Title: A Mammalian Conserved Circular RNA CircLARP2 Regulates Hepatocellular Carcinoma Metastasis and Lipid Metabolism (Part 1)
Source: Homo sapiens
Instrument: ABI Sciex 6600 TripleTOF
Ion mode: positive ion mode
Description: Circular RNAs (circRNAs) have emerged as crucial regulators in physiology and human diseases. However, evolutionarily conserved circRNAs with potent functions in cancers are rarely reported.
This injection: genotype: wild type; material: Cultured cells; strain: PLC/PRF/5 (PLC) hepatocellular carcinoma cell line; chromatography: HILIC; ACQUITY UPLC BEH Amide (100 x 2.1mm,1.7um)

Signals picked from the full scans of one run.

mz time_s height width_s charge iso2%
549.364 184 4.5e3 6 - -
239.137 184 3.7e3 5 - -
330.131 184 3.6e3 4 - -
464.313 185 1.1e4 4 1 -
536.365 185 8.8e3 6 - -
502.291 185 8.1e3 3 1 -
316.248 185 6.0e3 6 1 -
361.271 185 3.8e3 3 1 -
334.294 185 3.7e3 3 - -
410.264 185 3.2e3 4 - -
542.320 185 1.5e4 4 1 -
504.339 185 1.2e4 4 1 -
626.326 185 6.9e3 4 1 -
520.732 185 6.1e3 4 - -
534.352 185 3.9e3 6 - -
218.089 185 3.3e3 4 - -
277.115 185 2.3e3 3 - -
320.103 186 6.1e3 5 1 15
499.054 186 5.5e3 2 - -
715.059 186 5.3e3 5 - -
709.073 186 2.9e3 5 - -
497.059 186 2.4e3 5 - -
339.286 187 6.3e3 5 - -
518.320 187 7.2e3 5 - -
570.336 188 1.3e4 3 1 -
478.323 188 1.1e4 3 1 -
600.310 188 7.3e3 4 - -
494.804 188 5.3e3 3 - -
176.074 188 3.3e3 9 - -
705.575 188 3.2e3 4 - -
243.097 188 2.6e3 5 - -
245.094 188 2.6e3 3 - -
574.318 188 2.5e3 4 - -
127.096 189 5.6e3 3 - -
492.303 189 5.4e3 5 - -
476.311 189 3.5e3 4 1 -
173.080 189 9.8e3 7 1 -
338.340 189 9.3e3 6 - -
235.116 189 7.9e3 5 1 -
110.070 189 5.1e3 19 1 -
